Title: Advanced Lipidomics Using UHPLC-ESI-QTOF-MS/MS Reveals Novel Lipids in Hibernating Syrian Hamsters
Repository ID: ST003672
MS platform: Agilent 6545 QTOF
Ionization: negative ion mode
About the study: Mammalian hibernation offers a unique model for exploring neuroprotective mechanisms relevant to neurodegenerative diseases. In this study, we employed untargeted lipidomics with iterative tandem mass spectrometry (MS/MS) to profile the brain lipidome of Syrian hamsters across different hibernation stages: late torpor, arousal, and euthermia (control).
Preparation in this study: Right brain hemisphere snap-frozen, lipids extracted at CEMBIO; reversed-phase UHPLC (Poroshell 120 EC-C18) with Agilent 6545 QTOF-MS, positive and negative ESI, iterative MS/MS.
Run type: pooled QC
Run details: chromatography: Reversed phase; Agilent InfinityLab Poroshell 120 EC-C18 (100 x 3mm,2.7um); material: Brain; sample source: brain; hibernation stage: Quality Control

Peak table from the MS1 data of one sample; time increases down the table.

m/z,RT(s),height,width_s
111.045,44,1.7e3,2
185.056,44,1.6e3,2
160.061,44,1.5e3,4
345.142,44,1.5e3,2
110.025,44,1.4e3,3
103.002,44,1.4e3,2
156.066,44,1.4e3,4
199.072,44,1.3e3,3
190.018,44,1.2e3,4
172.061,44,1.1e3,2
175.023,44,1.1e3,2
338.109,44,8.7e2,3
154.012,44,1.7e3,6
271.004,44,1.5e3,2
120.901,45,3.8e3,2
215.032,45,3.2e3,2
232.045,45,2.8e3,4
240.048,45,2.5e3,2
217.031,45,1.9e3,3
203.021,45,1.7e3,1
253.090,45,1.4e3,2
210.038,45,9.2e2,2
171.027,45,5.9e3,2
1081.898,45,5.8e3,3
257.075,45,5.4e3,1
243.062,45,5.2e3,3
1083.983,45,4.4e3,3
239.076,45,4.1e3,3
333.094,45,3.7e3,1
209.066,45,3.3e3,2
299.096,45,2.9e3,2
430.072,45,2.9e3,2
116.972,45,1.9e3,1
149.045,45,1.8e3,3
306.117,45,1.6e3,2
184.001,45,1.5e3,4
1085.893,45,1.5e3,3
188.020,45,1.5e3,2
283.114,45,1.4e3,2
290.970,45,1.4e3,2
